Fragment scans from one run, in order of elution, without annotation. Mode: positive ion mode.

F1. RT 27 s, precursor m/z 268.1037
++++ (>60%): 136.0641
+++ (25-60%): 268.1076
++ (5-25%): 85.0299; 137.0637; 258.0449
+ (<5%): 121.0905; 123.0085; 136.0022; 196.9713; 265.1532

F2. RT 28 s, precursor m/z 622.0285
++++ (>60%): 622.0279
++ (5-25%): 393.9805; 413.9719; 540.0084; 541.0084
+ (<5%): 157.1783; 182.9684; 186.9626; 204.9920; 208.9663; 227.9906; 244.9212; 245.9351; 247.9348; 285.9231; 285.9521; 289.9455; 307.9622; 311.9460; 331.9501; 340.8834; 429.1322; 455.9933; 457.9778; 468.0350; 475.9885; 477.9936; 560.0883

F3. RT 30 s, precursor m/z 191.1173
++++ (>60%): 160.0766; 191.1154
++ (5-25%): 115.0530; 119.0457; 123.9675; 139.1110; 144.9847; 148.0662; 157.0416; 159.0702; 161.9412; 162.0051; 164.9476; 166.0848
+ (<5%): 161.0780

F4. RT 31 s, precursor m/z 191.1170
++++ (>60%): 148.0758; 160.0740; 191.1195
+++ (25-60%): 161.0781
++ (5-25%): 131.0504; 132.0719; 133.0457; 133.0702; 144.9637; 145.0298; 147.0426; 148.0545; 149.0753; 160.1067; 161.9639; 167.9716; 176.0536; 181.9526; 189.0408; 189.0597

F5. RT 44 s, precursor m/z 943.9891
++++ (>60%): 943.9873
++ (5-25%): 191.1127; 192.1173; 399.1105; 400.1255; 429.1313; 462.9445; 473.1630; 489.5036; 490.7621; 494.9767; 579.6945; 585.6402; 637.8938; 652.7026; 677.8796; 684.8186; 690.8317; 698.9836; 751.6385; 756.9393; 787.4656; 820.4083; 823.0176; 825.9792; 831.8157; 855.6913; 881.7505

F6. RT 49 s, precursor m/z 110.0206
++++ (>60%): 87.0035; 96.0087; 99.0137
++ (5-25%): 86.0059; 88.0062; 88.0233; 98.0101; 102.9589; 105.0137; 106.0134; 108.0214

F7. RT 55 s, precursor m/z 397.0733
++++ (>60%): 397.0775
++ (5-25%): 127.0370; 130.0429; 134.0515; 136.0726; 166.0418; 237.0235; 243.0223; 248.0933; 268.8719; 276.0495; 279.0344; 324.1143; 330.2038; 332.9308; 334.9997; 337.1053; 345.0605; 353.0714; 354.0716; 367.2060; 372.8546

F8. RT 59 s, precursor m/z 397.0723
++++ (>60%): 397.0755
++ (5-25%): 109.0295; 111.1156; 116.0689; 155.0455; 156.9554; 167.0402; 167.0705; 179.0733; 197.0759; 227.1040; 237.0291; 244.0073; 244.9637; 245.1903; 250.0162; 271.0469; 274.9814; 337.1042; 338.1056; 350.0888; 358.8088; 361.1649; 364.0707; 373.6567; 374.0407; 390.9434; 394.8514

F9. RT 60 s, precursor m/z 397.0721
++++ (>60%): 397.0776
+++ (25-60%): 337.0998
++ (5-25%): 81.0313; 122.0354; 127.0387; 151.9811; 173.0811; 179.0744; 215.0168; 219.0210; 227.1302; 236.0055; 237.9961; 271.0455; 289.0201; 290.1089; 299.0036; 336.8990; 347.0477; 350.9320; 355.2059; 363.0136; 373.0334; 376.2175; 376.9622; 379.0133
+ (<5%): 252.9114; 353.8236

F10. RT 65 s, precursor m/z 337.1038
++++ (>60%): 337.1076
+ (<5%): 120.0824; 126.0654; 156.0210; 174.9650; 180.0177; 231.0518; 242.2152; 252.8488; 268.9816; 279.0578; 280.9933; 281.0369; 282.8131; 294.9845; 295.0494; 302.8790; 303.0678; 318.0407; 319.0464; 331.6599; 334.8784

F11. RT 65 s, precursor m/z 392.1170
++++ (>60%): 127.0373
++ (5-25%): 143.0349; 145.0523; 151.0357; 163.0402; 249.0429; 375.0822
+ (<5%): 125.0236; 162.0664; 213.0145; 279.1552; 305.0282; 321.0702; 361.0799

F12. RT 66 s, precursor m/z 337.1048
++++ (>60%): 337.1071
++ (5-25%): 139.0875; 151.0414; 171.0292; 178.0024; 179.0434; 228.8925; 250.0874; 283.0608; 289.0283; 294.0589; 303.0423; 307.1407; 308.9770; 313.8890
+ (<5%): 258.9637; 273.0290; 290.9966

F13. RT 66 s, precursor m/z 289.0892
++++ (>60%): 289.0889
++ (5-25%): 81.0269; 97.0280; 127.0396; 163.0939; 173.1318; 177.9634; 179.0688; 181.0230; 184.9942; 189.9957; 213.1889; 230.0890; 237.0302; 243.0527; 248.9603; 267.9863; 271.0878; 275.9410; 287.0173
+ (<5%): 105.0289

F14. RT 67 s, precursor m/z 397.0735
++++ (>60%): 397.0770
++ (5-25%): 127.0377; 271.0380; 332.1807
+ (<5%): 85.0267; 133.0492; 158.0927; 191.0728; 212.0214; 215.0231; 222.0364; 239.0074; 252.0562; 256.1296; 263.1023; 265.9184; 268.0761; 276.0130; 289.0808; 291.0859; 337.1067; 344.0408; 353.0248; 357.6835; 366.9805; 386.0969; 389.0150; 390.0433

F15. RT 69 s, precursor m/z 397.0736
++++ (>60%): 397.0758
++ (5-25%): 127.0360; 133.0510; 203.0676; 214.0673; 215.0238; 227.0515; 337.0620; 337.1035; 351.8307; 380.1077
+ (<5%): 87.0477; 105.0453; 160.9928; 164.9656; 170.9900; 171.0418; 187.0708; 201.0900; 215.0629; 239.0138; 252.9851; 261.0694; 264.8798; 372.0229; 374.0386; 377.0065; 394.9685

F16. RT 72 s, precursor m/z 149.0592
++++ (>60%): 149.0585
++ (5-25%): 102.9694; 110.0088; 121.9723; 128.9844; 133.0501; 139.9733

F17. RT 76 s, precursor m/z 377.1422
++++ (>60%): 377.1440
++ (5-25%): 122.0678; 125.0582; 146.9858; 147.0470; 148.0452; 151.0111; 151.0373; 161.0877; 170.9996; 177.0384; 179.1057; 181.0699; 196.0608; 213.0688; 220.1168; 235.9827; 247.0102; 267.0677; 275.0386; 275.0767; 308.8755; 312.9913; 333.1659; 349.1335; 356.9492; 369.1388; 375.1150

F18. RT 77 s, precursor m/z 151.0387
++++ (>60%): 151.0374
++ (5-25%): 88.0420; 107.9957; 112.1144; 123.1187; 135.1039; 141.0593

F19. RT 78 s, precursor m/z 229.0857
++++ (>60%): 229.0842
+++ (25-60%): 86.0947; 175.0392
++ (5-25%): 84.0434; 113.0218; 118.0894; 126.0632; 129.9566; 137.9649; 141.0709; 145.0637; 149.0581; 153.9620; 159.0018; 159.0492; 163.9414; 167.0716; 176.0477; 181.0850; 186.9459; 187.0634; 187.9575; 196.9944; 200.0444; 201.0481; 211.0934; 217.0511; 224.0002

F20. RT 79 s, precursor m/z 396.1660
++++ (>60%): 234.1129; 396.1684
+++ (25-60%): 177.0579; 190.0902
++ (5-25%): 85.0295; 88.8616; 98.9754; 166.9953; 172.9785; 175.0201; 184.9897; 188.9702; 189.0774; 198.0787; 203.1137; 216.1069; 226.1224; 234.0678; 235.1095; 241.0530; 279.0308; 289.1582; 331.0640; 338.0872; 347.9822; 358.0834; 379.1044; 387.0656

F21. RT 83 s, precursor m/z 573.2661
++++ (>60%): 265.1544
+++ (25-60%): 177.0544
++ (5-25%): 178.0577; 266.1580
+ (<5%): 145.0294

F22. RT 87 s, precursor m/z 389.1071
++++ (>60%): 177.0534
++ (5-25%): 145.0273; 149.0578; 153.0546; 178.0564; 179.0603; 207.0642
+ (<5%): 85.0298; 147.0372; 231.0587; 353.0888

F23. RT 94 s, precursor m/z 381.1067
++++ (>60%): 85.0288; 103.0387; 105.0254; 132.0487; 167.1053; 171.1003; 189.0375; 203.1292; 231.0490; 241.0706; 249.0646; 261.0338; 327.0798
+++ (25-60%): 127.0400; 145.0516; 169.0089; 177.0486; 179.0348; 186.0272; 191.9906; 211.0628; 211.1365; 283.0773; 319.0959; 345.0979; 349.0091; 356.0050; 377.1792

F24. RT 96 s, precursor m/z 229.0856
++++ (>60%): 229.0890
+++ (25-60%): 149.0578
++ (5-25%): 118.9398; 120.9666; 125.1237; 128.9508; 135.9435; 137.0837; 147.0002; 160.0483; 171.0375; 172.1178; 175.0372; 182.9944; 184.0119; 186.9512; 187.0731; 200.0743; 201.0515; 215.0383; 220.0264
+ (<5%): 173.0553

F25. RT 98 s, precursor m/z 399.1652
++++ (>60%): 131.0481; 163.0750
++ (5-25%): 85.0282; 97.0274; 103.0426; 127.0394; 132.0632; 133.0480; 145.0480; 148.0524; 150.0728; 153.0952; 161.0586; 164.0804; 201.0909; 231.1256; 237.1158; 259.0809; 295.0997; 296.0969; 397.1566; 399.1625
+ (<5%): 85.0011; 149.0542; 193.0683; 284.9925; 297.1093; 367.0627

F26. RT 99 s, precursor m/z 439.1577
++++ (>60%): 439.1584
+++ (25-60%): 437.2027
++ (5-25%): 85.0260; 101.0740; 113.0236; 115.0306; 124.0493; 171.0445; 177.0489; 185.0089; 185.0437; 187.0424; 197.0772; 202.0420; 202.0648; 202.0896; 203.0883; 224.1183; 226.0873; 257.1308; 287.0262; 301.1154; 337.0021; 383.0629; 399.1730; 417.2143; 420.1266; 436.1979

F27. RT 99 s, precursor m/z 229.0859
++++ (>60%): 229.0828
++ (5-25%): 84.9589; 105.0203; 109.0327; 117.9279; 129.0638; 131.0495; 140.9926; 145.0506; 147.0436; 149.0644; 159.0450; 169.0291; 173.0611; 175.0190; 175.0382; 181.0449; 181.9527; 183.0358; 187.0383; 189.0052; 205.9671; 209.9357; 214.0650; 221.8840
+ (<5%): 161.0894

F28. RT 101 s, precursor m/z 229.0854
++++ (>60%): 86.0950; 229.0868
+++ (25-60%): 136.0752; 182.0806; 207.1200
++ (5-25%): 85.0291; 114.9714; 118.0675; 119.0498; 120.0788; 123.0416; 131.0492; 147.0410; 148.0445; 163.9370; 164.0726; 165.0554; 168.0742; 168.0856; 175.0340; 177.0622; 181.9599; 186.9573; 193.9857; 204.9734; 210.0857; 210.1943; 211.0787

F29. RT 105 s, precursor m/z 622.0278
++++ (>60%): 622.0309
+++ (25-60%): 619.1630
++ (5-25%): 177.0573; 540.0083; 620.1630
+ (<5%): 147.0679; 231.0107; 248.9134; 274.9331; 278.1064; 329.9673; 331.1029; 331.9539; 347.9683; 351.9539; 393.9786; 413.9770; 415.9679; 475.9833; 477.9900; 558.0195

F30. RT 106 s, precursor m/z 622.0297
++++ (>60%): 619.1641; 622.0255
++ (5-25%): 331.1000; 349.9643; 540.0065; 620.1685
+ (<5%): 129.1057; 137.0609; 164.9609; 193.0389; 204.9684; 232.9895; 245.9342; 271.0977; 287.9377; 288.9890; 309.9477; 329.9556; 336.0803; 351.1294; 351.9517; 353.9636; 403.0027; 473.2293; 497.7941; 602.0250

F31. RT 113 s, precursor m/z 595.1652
++++ (>60%): 595.1705
+++ (25-60%): 325.0670; 345.1291; 379.0778; 421.0938; 457.1158; 577.1607
++ (5-25%): 215.0677; 249.1126; 282.1064; 295.0584; 321.0820; 327.1181; 337.0708; 346.1348; 351.0869; 355.0838; 381.1074; 391.0798; 405.0627; 409.0939; 427.1007; 438.1083; 458.1201; 465.0705; 499.1328; 559.1474; 593.2193

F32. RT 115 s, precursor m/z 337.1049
++++ (>60%): 337.1016
++ (5-25%): 136.0773; 215.0268; 235.1012; 237.0379; 241.0373; 243.0491; 281.0684; 307.0757; 316.0835
+ (<5%): 122.0419; 137.0598; 153.0514; 163.0424; 178.0581; 181.0393; 195.0682; 206.9848; 207.0648; 211.1191; 217.9321; 255.0358; 262.9480; 276.1331; 298.0764; 298.2886; 309.1003; 318.1636

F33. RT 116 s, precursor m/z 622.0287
++++ (>60%): 622.0283
+++ (25-60%): 607.1668
++ (5-25%): 153.0204; 273.0703; 319.0881; 325.0668; 326.0825; 337.1092; 355.0816; 367.0815; 379.0825; 385.0901; 395.1098; 409.0898; 421.0904; 433.0934; 451.0971; 455.9908; 469.1092; 477.9889; 487.1342; 541.1324; 571.1580
+ (<5%): 337.0659; 439.1037; 493.1079; 540.0053; 589.1591

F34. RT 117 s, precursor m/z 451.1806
++++ (>60%): 171.1026; 203.1299
++ (5-25%): 85.0290; 99.0414; 105.0402; 107.0487; 107.0864; 125.0971; 125.9628; 135.0736; 145.0456; 153.0926; 185.1101; 187.9379; 201.0712; 202.1655; 212.0857; 214.0807; 221.0841; 223.0183; 231.0512; 233.0524; 289.1541; 303.1139; 311.0017; 378.0978; 405.0914; 431.3084

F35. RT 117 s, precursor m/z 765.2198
++++ (>60%): 765.2244
++ (5-25%): 273.0746; 274.0825; 582.1904
+ (<5%): 129.0562; 209.0862; 225.0615; 259.0804; 275.0513; 279.1031; 295.0426; 297.0697; 299.1023; 331.1076; 353.1056; 403.1203; 403.1433; 417.1292; 418.1281; 436.1309; 456.8685; 457.1032; 581.1560; 583.1851; 604.1711; 605.2065; 619.1711; 635.1780

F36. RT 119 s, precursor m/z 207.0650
++++ (>60%): 120.0814
+++ (25-60%): 207.0661
++ (5-25%): 111.9997; 118.0671; 119.0480; 120.0476; 121.0838; 146.0618; 155.0287; 162.0085; 163.0729; 166.9581; 175.0393; 176.0149; 176.0410; 179.0664; 183.9459; 184.0304; 184.9658; 188.0695; 189.0133

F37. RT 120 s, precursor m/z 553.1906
++++ (>60%): 177.0531; 373.1287
+++ (25-60%): 145.0270
++ (5-25%): 147.0443; 149.0576; 162.0704; 175.0386; 177.0245; 178.0558; 179.0717; 190.0376; 207.0608; 240.0915; 245.0909; 325.1063; 337.1062; 355.1205; 374.1255; 375.1296; 466.6511; 526.9878; 535.1898
+ (<5%): 165.0660; 194.9954; 273.1218; 339.0756; 368.0581; 536.1593

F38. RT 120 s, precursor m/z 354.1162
++++ (>60%): 207.0654
+++ (25-60%): 175.0380
++ (5-25%): 119.0538; 120.0786; 127.0341; 130.0531; 147.0401; 149.0075; 164.9821; 178.0834; 192.0086; 192.9925; 193.0511; 207.0288; 208.0666; 216.0116; 227.1019; 234.0182; 234.0839; 249.0796; 262.0128; 270.0329; 271.0689; 280.0250; 304.0751; 305.0756; 324.0198; 350.0389

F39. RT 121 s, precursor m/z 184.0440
++++ (>60%): 159.9677
+++ (25-60%): 97.9677; 141.9588
++ (5-25%): 91.0548; 113.9655; 123.0472; 129.9407; 130.9700; 131.0525; 139.0520; 143.9788; 149.0274; 160.9728; 164.0342; 168.0139; 177.0188; 177.9749; 178.0462
+ (<5%): 145.9260

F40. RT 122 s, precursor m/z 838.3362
++++ (>60%): 838.3389
++ (5-25%): 212.1152; 225.1014; 257.1378; 285.1308; 372.1716; 675.2742; 810.3458; 820.3149
+ (<5%): 110.0735; 136.0824; 197.1047; 208.0722; 226.1097; 258.1414; 370.1487; 388.1584; 503.1543; 517.1931; 528.2173; 663.2763; 673.2623; 691.2672; 751.2958; 807.9753; 811.3563; 821.3369; 836.0419

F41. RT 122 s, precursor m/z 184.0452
++++ (>60%): 159.9688
+++ (25-60%): 141.9610
++ (5-25%): 81.0684; 99.0798; 104.0690; 115.9801; 123.0777; 136.9352; 140.9934; 142.9651; 155.0282; 156.9828; 159.9051; 160.9678; 161.9727; 165.0897; 177.9811
+ (<5%): 107.0452; 113.9609

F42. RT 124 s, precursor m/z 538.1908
++++ (>60%): 177.0535; 538.1948
+++ (25-60%): 137.0554; 152.0719; 201.0532; 207.0643; 247.1323; 325.1072; 355.1183
++ (5-25%): 145.0260; 147.0439; 153.0750; 170.0823; 174.1105; 175.0311; 186.9718; 229.1214; 243.0646; 248.1419; 331.1332; 337.1067; 339.1075; 409.1779; 498.4867; 507.4945; 520.1833; 535.2043; 536.1844

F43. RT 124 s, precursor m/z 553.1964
++++ (>60%): 177.0542
+++ (25-60%): 145.0288; 373.1277
++ (5-25%): 117.0324; 147.0440; 153.0544; 178.0601; 179.0685; 180.0713; 209.0786; 247.1317; 355.1168; 356.1305; 526.9738; 527.4952; 535.1723
+ (<5%): 115.9566; 133.0290; 205.0481; 210.0840; 325.1042; 409.1897; 415.1258; 535.1984; 551.1789

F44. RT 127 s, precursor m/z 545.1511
++++ (>60%): 207.0658
+++ (25-60%): 542.1606
++ (5-25%): 119.0483; 147.0479; 175.0398; 177.0531; 208.0692; 351.1044; 369.1177; 395.1137; 543.1646
+ (<5%): 509.9965

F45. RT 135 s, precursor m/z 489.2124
++++ (>60%): 443.1983; 487.2143; 489.2170
+++ (25-60%): 105.0165; 161.0599; 207.0640; 207.1410; 421.1834; 425.1923; 471.2119
++ (5-25%): 91.0560; 123.0476; 127.0396; 145.0269; 174.0290; 175.0359; 175.0797; 177.0550; 217.1332; 223.0683; 227.0949; 231.0436; 234.9757; 383.1712; 411.1774; 444.1992; 445.2609; 453.1879

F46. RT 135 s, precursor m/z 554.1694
++++ (>60%): 209.0814
+++ (25-60%): 177.0538
++ (5-25%): 137.0579; 149.0614; 167.0695; 178.0585; 181.0496; 181.0854; 182.0891; 192.0776; 207.0682; 210.0834; 223.0621; 339.1151; 552.2067
+ (<5%): 153.0934; 180.0716; 287.2228; 373.1253; 505.2218; 552.2618

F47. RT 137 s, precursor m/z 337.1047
++++ (>60%): 337.1040
++ (5-25%): 147.0476; 149.0621; 175.0441; 177.0587; 207.0637
+ (<5%): 93.0726; 115.0912; 126.9459; 131.0071; 145.0323; 150.9650; 158.9964; 178.0567; 202.9875; 212.0730; 227.0574; 234.9932; 237.0249; 254.9958; 267.9959; 271.0930; 275.9940; 296.0743; 299.2058; 300.0604; 305.2153; 321.0931

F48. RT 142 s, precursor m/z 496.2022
++++ (>60%): 393.1003
+++ (25-60%): 127.0394; 229.0687; 375.0923
++ (5-25%): 75.0309; 87.0067; 105.0201; 105.0714; 121.0516; 159.1222; 163.1488; 177.0515; 187.0590; 192.0396; 207.0696; 209.0905; 211.1757; 214.0535; 229.1853; 231.0419; 285.0978; 335.0371; 369.1140; 371.0923; 395.1143; 411.1120; 480.1579; 494.1070

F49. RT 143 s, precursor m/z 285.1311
++++ (>60%): 285.1329
++ (5-25%): 127.0396; 139.0023; 143.1267; 144.0984; 147.1131; 179.1045; 182.1963; 186.9367; 188.1092; 189.0342; 198.1216; 252.0545; 261.0324; 273.1495
+ (<5%): 153.1235

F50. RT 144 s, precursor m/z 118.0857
++++ (>60%): 118.0859
++ (5-25%): 90.9483

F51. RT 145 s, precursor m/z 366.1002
++++ (>60%): 203.0705
+++ (25-60%): 366.0997
++ (5-25%): 175.0372; 177.0523; 187.0416; 204.0756; 207.0640; 245.0797

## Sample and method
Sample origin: Citrus sinensis
Mass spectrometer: maXis 4G
Preparation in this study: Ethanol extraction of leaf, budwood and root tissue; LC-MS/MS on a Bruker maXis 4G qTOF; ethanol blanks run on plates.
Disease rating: 1
Setting: orchard grove
Strain: Ruby Red scion
Extract: ethanol
Material: Budwood
Genotype: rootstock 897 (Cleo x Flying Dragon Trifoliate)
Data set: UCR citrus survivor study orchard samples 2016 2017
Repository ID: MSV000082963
